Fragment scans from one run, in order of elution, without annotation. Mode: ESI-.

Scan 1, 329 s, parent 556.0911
m/z,INTENSITY
333.054,24
328.987,24
310.115,8
310.085,8
305.024,8
263.024,16
263.015,16
246.983,39
228.085,82
223.022,24
146.078,16
142.019,8
141.018,100
78.959,8

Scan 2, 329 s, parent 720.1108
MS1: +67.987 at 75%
m/z,INTENSITY
556.942,50
516.961,50
474.936,75
434.935,50
413.983,25
392.087,50
392.067,25
387.023,25
352.934,25
310.080,50
305.031,50
305.017,75
228.081,50
141.016,100

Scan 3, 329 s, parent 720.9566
m/z,INTENSITY
556.951,58
516.945,29
497.052,100
475.071,29
474.918,29
434.941,29
415.062,43
393.089,29
393.061,29
392.939,29
392.092,43
171.020,14
141.021,14
141.011,29

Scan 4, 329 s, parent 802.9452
m/z,INTENSITY
720.932,50
638.958,75
638.937,100
598.943,50
579.066,75
556.945,75
497.043,75
475.092,50
415.059,50
393.089,50
352.926,25
333.049,25
228.083,25
141.020,75

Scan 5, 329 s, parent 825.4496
m/z,INTENSITY
825.459,100
822.813,2
617.978,2
616.990,2
579.056,2
556.938,4
497.049,2
416.042,4
410.987,2
387.012,2
305.017,2
223.012,2
141.016,2

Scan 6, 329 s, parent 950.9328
m/z,INTENSITY
950.944,22
891.370,33
869.934,22
868.927,55
868.898,33
825.479,44
825.459,100
787.931,22
786.953,44
786.910,93
704.934,33
704.912,45
305.026,33
141.018,45

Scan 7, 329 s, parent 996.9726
m/z,INTENSITY
876.952,23
825.423,35
772.987,23
712.967,23
691.006,12
668.946,12
668.844,23
586.944,12
387.031,23
340.932,12
305.009,23
223.016,12
141.016,100
59.017,12

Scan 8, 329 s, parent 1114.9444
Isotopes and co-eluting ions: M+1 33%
m/z,INTENSITY
1033.003,23
1032.940,100
951.915,23
950.923,35
950.897,58
868.927,46
868.902,35
786.945,12
786.914,23
469.038,12
387.031,12
305.021,23
223.020,23
141.018,46

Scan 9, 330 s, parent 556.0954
m/z,INTENSITY
415.059,40
329.996,40
328.984,20
328.969,20
311.068,40
246.976,20
228.085,100
228.072,40
212.101,20
146.085,20
146.080,40
141.030,20
141.018,60
78.960,40

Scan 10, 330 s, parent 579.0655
m/z,INTENSITY
415.062,20
415.024,10
352.949,20
334.032,10
333.046,30
328.979,10
310.085,10
252.052,30
251.060,10
228.078,20
223.026,10
170.040,100
169.008,20
141.018,89

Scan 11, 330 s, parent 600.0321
m/z,INTENSITY
354.011,33
352.947,9
305.021,23
305.004,9
272.017,14
272.003,5
223.016,19
190.009,43
170.044,9
169.003,5
142.017,5
141.016,100
63.964,5
59.014,5

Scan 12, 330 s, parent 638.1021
m/z,INTENSITY
415.053,100
393.058,50
310.088,50
294.051,25
272.014,25
228.089,75
223.020,50
212.086,25
212.050,25
190.021,50
190.006,50
146.083,25
141.025,25
141.010,100

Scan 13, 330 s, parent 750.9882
m/z,INTENSITY
622.902,6
601.025,6
526.980,12
505.084,6
444.991,6
444.952,6
417.045,6
416.055,12
387.020,12
334.037,6
305.009,6
223.026,18
141.020,100
59.014,18

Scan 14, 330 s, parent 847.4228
m/z,INTENSITY
847.435,100
829.440,17
829.423,17
817.436,17
817.404,17
817.380,17
602.021,17
569.975,8
436.031,8
388.035,8
387.028,17
225.018,8
141.013,25
59.013,8

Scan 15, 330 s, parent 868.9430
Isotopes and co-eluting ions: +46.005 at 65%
m/z,INTENSITY
847.431,44
839.429,29
839.380,29
786.921,58
704.911,100
623.979,29
622.923,29
622.899,29
541.978,29
305.021,29
224.022,15
223.022,29
141.025,15
141.018,29

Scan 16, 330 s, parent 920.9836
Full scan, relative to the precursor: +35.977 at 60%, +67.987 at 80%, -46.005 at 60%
m/z,INTENSITY
756.951,67
741.035,67
739.002,67
696.984,67
696.965,100
674.984,100
659.010,67
656.991,67
614.970,67
598.957,67
577.012,67
576.985,67
575.002,100
492.981,67

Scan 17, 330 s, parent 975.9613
m/z,INTENSITY
893.968,38
731.028,26
715.028,38
633.061,38
633.036,38
551.018,51
484.009,13
469.023,38
410.989,13
387.017,26
387.006,26
305.026,13
305.011,13
141.021,100

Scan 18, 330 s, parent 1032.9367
m/z,INTENSITY
950.904,80
868.963,40
868.913,100
868.872,40
786.925,40
738.998,20
704.908,20
704.057,20
469.029,20
469.010,20
387.011,20
305.024,60
142.022,20
141.016,100

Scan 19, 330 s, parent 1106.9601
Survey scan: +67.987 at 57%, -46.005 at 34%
m/z,INTENSITY
1024.965,59
1024.925,42
1008.955,100
942.931,42
927.000,17
926.965,57
926.923,34
861.016,26
860.975,34
860.909,17
844.958,43
762.987,17
762.948,17
141.016,34

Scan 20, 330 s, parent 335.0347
m/z,INTENSITY
171.145,6
171.050,16
171.029,10
170.038,10
142.017,3
141.016,6
130.055,10
128.037,13
89.043,25
89.026,100
88.044,70
84.050,3
60.014,3
59.015,13

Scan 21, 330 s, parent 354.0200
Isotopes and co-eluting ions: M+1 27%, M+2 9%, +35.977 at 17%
m/z,INTENSITY
190.015,9
171.020,3
145.970,9
145.956,6
141.015,12
108.012,100
89.021,12
64.971,9
63.962,23
59.016,27

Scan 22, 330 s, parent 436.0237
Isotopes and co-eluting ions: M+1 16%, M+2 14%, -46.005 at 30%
m/z,INTENSITY
272.023,4
223.022,2
212.052,7
190.015,100
145.973,4
145.963,4
141.020,89
130.090,4
130.050,11
108.011,56
64.967,2
63.961,4
59.014,20

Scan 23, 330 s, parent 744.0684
m/z,INTENSITY
580.063,6
498.057,46
469.023,5
416.050,100
387.025,53
335.052,4
334.052,93
306.021,4
305.021,74
252.050,37
223.020,25
212.054,6
170.042,20
141.018,45

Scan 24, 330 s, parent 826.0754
m/z,INTENSITY
662.065,9
580.047,31
551.031,7
498.054,51
469.026,17
416.047,89
387.022,59
334.047,100
306.026,5
305.019,63
252.041,13
223.018,18
170.044,16
141.018,34

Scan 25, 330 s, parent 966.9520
m/z,INTENSITY
826.452,100
825.438,60
802.942,80
580.067,60
498.054,80
469.026,60
416.053,100
387.036,100
387.008,40
334.050,100
305.021,80
223.016,40
170.037,40
141.016,60

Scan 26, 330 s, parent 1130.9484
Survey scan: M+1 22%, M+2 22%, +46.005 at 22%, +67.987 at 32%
m/z,INTENSITY
1130.939,100
1048.974,50
1048.937,50
1048.905,50
966.951,50
966.890,50
884.946,50
826.424,50
469.026,50
416.044,50
387.008,25
334.047,25
170.048,25
141.013,25

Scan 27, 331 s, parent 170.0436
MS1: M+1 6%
m/z,INTENSITY
88.040,100
59.014,11

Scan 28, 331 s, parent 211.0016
m/z,INTENSITY
210.999,13
138.980,12
96.969,23
88.038,40
78.956,100

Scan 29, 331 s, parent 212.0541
m/z,INTENSITY
138.985,3
130.087,3
130.052,100
128.036,26
112.043,7
99.011,2
88.044,3
86.022,3
84.045,6
78.959,15
73.030,5
71.013,7
68.048,2

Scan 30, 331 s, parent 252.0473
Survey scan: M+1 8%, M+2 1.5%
m/z,INTENSITY
88.040,100
59.013,11

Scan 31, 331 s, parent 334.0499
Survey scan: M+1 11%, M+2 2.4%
m/z,INTENSITY
170.040,17
141.020,8
88.040,100
59.014,12

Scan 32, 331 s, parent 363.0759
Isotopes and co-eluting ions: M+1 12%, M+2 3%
m/z,INTENSITY
199.067,16
170.042,18
116.969,4
88.040,100
59.015,4

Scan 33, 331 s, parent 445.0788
m/z,INTENSITY
200.068,3
199.069,64
170.042,100
141.018,12
116.973,3
88.040,72
59.016,3

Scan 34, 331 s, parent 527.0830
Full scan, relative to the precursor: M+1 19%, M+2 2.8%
m/z,INTENSITY
281.076,5
252.050,5
199.069,61
170.044,100
141.020,14
88.040,23

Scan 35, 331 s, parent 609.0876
m/z,INTENSITY
363.068,13
334.052,16
281.066,17
252.045,27
199.071,38
171.044,4
170.044,100
141.016,18
88.038,12

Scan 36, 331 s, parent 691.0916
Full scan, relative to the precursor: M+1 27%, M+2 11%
m/z,INTENSITY
445.074,31
416.053,27
387.020,2
363.076,40
335.062,4
334.047,59
305.021,11
281.069,18
252.043,34
223.018,10
199.071,39
170.042,100
141.018,24
88.038,5

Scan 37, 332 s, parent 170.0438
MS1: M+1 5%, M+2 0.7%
m/z,INTENSITY
88.040,100
59.013,12

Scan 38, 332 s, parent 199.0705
m/z,INTENSITY
88.040,100

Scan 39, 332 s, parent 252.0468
m/z,INTENSITY
88.040,100
59.014,14

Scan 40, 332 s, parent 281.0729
m/z,INTENSITY
88.038,100

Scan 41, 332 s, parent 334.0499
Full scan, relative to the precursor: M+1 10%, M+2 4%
m/z,INTENSITY
170.042,23
141.016,6
88.040,100
59.015,14

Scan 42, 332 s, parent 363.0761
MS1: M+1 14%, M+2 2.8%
m/z,INTENSITY
199.071,13
170.042,14
88.040,100

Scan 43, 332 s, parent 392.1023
m/z,INTENSITY
199.069,45
170.044,9
88.040,100

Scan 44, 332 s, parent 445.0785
m/z,INTENSITY
211.001,2
199.069,49
170.042,100
141.016,9
88.040,58

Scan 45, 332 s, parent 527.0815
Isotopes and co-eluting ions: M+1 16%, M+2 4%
m/z,INTENSITY
363.065,3
281.073,8
252.047,8
199.069,86
170.040,100
141.016,14
88.038,30

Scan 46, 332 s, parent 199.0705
m/z,INTENSITY
88.040,100

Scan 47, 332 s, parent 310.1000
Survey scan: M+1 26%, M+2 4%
m/z,INTENSITY
199.071,6
88.040,100

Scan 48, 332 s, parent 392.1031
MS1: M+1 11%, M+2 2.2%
m/z,INTENSITY
199.067,29
170.042,7
88.040,100

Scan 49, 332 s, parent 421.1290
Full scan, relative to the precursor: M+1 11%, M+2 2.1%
m/z,INTENSITY
199.071,82
88.040,100

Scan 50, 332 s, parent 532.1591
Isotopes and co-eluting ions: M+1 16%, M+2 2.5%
m/z,INTENSITY
310.095,3
199.069,100
88.040,12

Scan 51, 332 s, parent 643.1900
m/z,INTENSITY
421.124,10
310.095,19
199.067,100
88.038,6

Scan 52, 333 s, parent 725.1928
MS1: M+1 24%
m/z,INTENSITY
532.154,7
503.135,9
421.129,28
392.103,15
310.095,31
281.078,4
199.069,100
170.042,5
88.040,3

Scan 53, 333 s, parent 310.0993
m/z,INTENSITY
199.073,4
88.040,100

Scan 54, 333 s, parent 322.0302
m/z,INTENSITY
211.001,100
199.069,6
138.983,13
96.969,7
88.040,60
78.958,14

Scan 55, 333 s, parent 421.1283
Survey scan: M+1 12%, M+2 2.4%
m/z,INTENSITY
199.069,100
113.024,2
88.041,90

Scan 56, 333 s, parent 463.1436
m/z,INTENSITY
241.080,37
241.006,3
199.069,100
130.053,25
88.040,61

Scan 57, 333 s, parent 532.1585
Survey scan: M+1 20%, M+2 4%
m/z,INTENSITY
310.095,3
199.069,100
88.040,13

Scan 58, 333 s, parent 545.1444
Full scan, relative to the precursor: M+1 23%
m/z,INTENSITY
323.034,3
322.025,2
310.105,4
241.080,32
241.015,3
200.074,2
199.069,100
170.042,6
130.060,5
88.040,15

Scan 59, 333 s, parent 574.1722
m/z,INTENSITY
352.118,5
310.092,2
241.082,78
200.074,3
199.067,100
130.052,7
88.040,16

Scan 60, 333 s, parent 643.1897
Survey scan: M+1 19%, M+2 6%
m/z,INTENSITY
421.132,10
310.097,16
241.087,5
200.072,3
199.069,100
88.042,5

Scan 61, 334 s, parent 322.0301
m/z,INTENSITY
211.001,100
138.978,14
130.054,4
96.972,4
88.039,30
78.957,11

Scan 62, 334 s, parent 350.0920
m/z,INTENSITY
210.997,41
199.087,3
199.071,21
170.044,3
138.985,3
128.034,4
88.041,100
78.958,4

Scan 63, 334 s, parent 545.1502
m/z,INTENSITY
323.033,3
241.091,73
223.079,4
212.070,4
212.050,4
211.004,7
200.074,4
199.071,100
170.044,16
130.062,23
88.040,36

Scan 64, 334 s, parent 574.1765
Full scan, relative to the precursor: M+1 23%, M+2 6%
m/z,INTENSITY
352.116,5
310.095,2
241.087,46
200.076,2
199.067,100
170.041,2
130.055,7
88.041,10

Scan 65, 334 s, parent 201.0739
m/z,INTENSITY
156.988,6
129.100,6
90.047,72
90.029,12
89.046,56
89.032,12
89.021,12
88.973,6
88.041,100
85.031,6
71.012,6
59.016,6
59.009,6

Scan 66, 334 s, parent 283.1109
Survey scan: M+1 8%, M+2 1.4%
m/z,INTENSITY
130.060,5
112.054,3
88.040,100

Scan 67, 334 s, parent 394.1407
m/z,INTENSITY
283.108,10
265.107,3
241.094,26
241.013,3
223.083,8
199.071,25
152.041,4
135.033,12
130.062,64
112.052,12
88.039,100

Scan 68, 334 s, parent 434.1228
m/z,INTENSITY
323.035,5
283.110,6
263.063,3
241.089,36
241.011,5
223.083,12
212.062,3
211.004,5
199.071,52
170.048,12
130.062,48
128.030,3
112.055,5
88.039,100

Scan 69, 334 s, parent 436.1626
m/z,INTENSITY
283.113,76
265.102,19
263.074,10
242.090,3
241.089,64
223.081,7
199.071,16
170.041,3
152.045,9
131.060,2
130.062,100
112.049,21
88.041,75

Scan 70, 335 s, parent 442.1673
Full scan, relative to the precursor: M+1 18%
m/z,INTENSITY
283.113,3
161.047,24
149.043,3
143.033,6
131.035,4
130.063,52
113.024,82
95.014,2
89.026,14
88.040,100
85.031,7
71.016,14
59.013,3

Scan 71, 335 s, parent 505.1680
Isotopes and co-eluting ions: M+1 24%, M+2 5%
m/z,INTENSITY
284.163,6
283.115,9
283.089,5
241.085,47
223.081,6
199.069,82
161.045,13
130.062,100
113.024,74
95.021,3
89.022,8
88.043,82
85.030,3
71.012,5

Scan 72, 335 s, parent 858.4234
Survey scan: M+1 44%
m/z,INTENSITY
858.418,100
840.403,1
828.417,1
828.377,1
815.390,1
814.399,2
798.347,1
784.378,1
283.106,1
241.081,1
223.077,1
199.071,2
130.058,1
88.043,1

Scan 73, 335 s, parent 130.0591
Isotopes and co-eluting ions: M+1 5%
m/z,INTENSITY
128.033,2
97.030,2
88.040,100
86.024,5
84.046,3
82.030,2
66.032,4
57.035,2
41.014,96

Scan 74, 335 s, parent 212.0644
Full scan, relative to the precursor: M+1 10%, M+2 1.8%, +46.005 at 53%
m/z,INTENSITY
130.052,3
128.034,2
88.040,100
78.960,3

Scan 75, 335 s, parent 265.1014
m/z,INTENSITY
167.051,6
154.059,9
130.050,9
127.050,12
112.054,68
110.075,9
109.046,12
108.053,6
97.024,6
93.052,6
93.042,9
88.040,100
81.043,9
41.999,3

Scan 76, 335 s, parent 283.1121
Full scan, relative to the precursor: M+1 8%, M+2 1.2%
m/z,INTENSITY
130.061,5
112.051,3
88.040,100

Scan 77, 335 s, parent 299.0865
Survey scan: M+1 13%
m/z,INTENSITY
135.031,9
130.061,11
88.041,100

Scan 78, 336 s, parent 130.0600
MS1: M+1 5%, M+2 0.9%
m/z,INTENSITY
128.042,2
88.041,100
86.024,2
84.045,2
82.032,2
71.016,2
41.016,90
40.008,2

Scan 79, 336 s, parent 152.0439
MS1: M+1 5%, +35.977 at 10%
m/z,INTENSITY
130.047,9
128.034,17
88.041,100
86.026,9
45.994,17
41.015,55

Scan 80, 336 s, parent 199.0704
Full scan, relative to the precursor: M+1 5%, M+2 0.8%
m/z,INTENSITY
88.040,100

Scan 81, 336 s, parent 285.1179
m/z,INTENSITY
201.069,4
154.066,4
153.076,4
152.046,4
132.067,6
131.067,8
130.058,6
114.056,6
113.058,4
112.055,6
90.046,64
89.046,52
88.038,100
41.015,4

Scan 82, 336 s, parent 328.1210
m/z,INTENSITY
175.068,18
153.023,7
149.041,11
131.044,100
130.058,11
119.052,4
113.021,4
101.023,7
89.022,7
88.041,34
87.050,4
74.027,18
71.016,7
59.013,4

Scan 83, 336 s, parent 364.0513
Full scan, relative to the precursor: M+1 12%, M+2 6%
m/z,INTENSITY
211.005,100
138.976,7
131.046,5
130.060,5
96.968,5
89.041,4
88.038,17
78.956,9

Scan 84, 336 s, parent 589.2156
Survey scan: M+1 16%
m/z,INTENSITY
284.111,4
283.115,100
265.104,11
241.091,29
210.999,11
200.072,2
199.073,6
199.059,2
194.071,2
152.045,4
138.980,2
130.061,31
112.057,2
88.044,11

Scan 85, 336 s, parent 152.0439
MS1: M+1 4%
m/z,INTENSITY
122.039,25
88.040,25
86.026,50
42.002,25
41.017,100
40.009,25

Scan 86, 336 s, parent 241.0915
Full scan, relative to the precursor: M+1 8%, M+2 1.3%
m/z,INTENSITY
130.052,3
88.040,100

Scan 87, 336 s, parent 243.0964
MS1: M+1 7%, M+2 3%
m/z,INTENSITY
130.050,7
112.049,2
90.046,5
89.042,3
89.023,2
88.040,100

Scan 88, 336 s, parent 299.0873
m/z,INTENSITY
130.063,11
88.041,100

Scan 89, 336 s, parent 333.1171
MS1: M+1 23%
m/z,INTENSITY
202.052,13
180.067,26
180.033,13
170.049,6
163.039,6
149.045,16
130.063,16
88.042,100
84.046,6
83.013,3
78.983,10
63.967,10
59.016,3
59.008,3

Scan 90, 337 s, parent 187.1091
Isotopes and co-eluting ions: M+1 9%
m/z,INTENSITY
145.098,100
105.019,67
75.010,33
71.017,33
58.028,33
44.999,67

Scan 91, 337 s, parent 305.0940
m/z,INTENSITY
226.951,2
141.020,30
113.034,4
105.025,5
105.018,19
88.042,12
59.013,100
41.014,2

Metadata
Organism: Homo sapiens
Mass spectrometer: ABI Sciex 6600 TripleTOF
Strain: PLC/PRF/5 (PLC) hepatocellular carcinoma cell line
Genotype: circLARP2 knockout
Material: Cultured cells
This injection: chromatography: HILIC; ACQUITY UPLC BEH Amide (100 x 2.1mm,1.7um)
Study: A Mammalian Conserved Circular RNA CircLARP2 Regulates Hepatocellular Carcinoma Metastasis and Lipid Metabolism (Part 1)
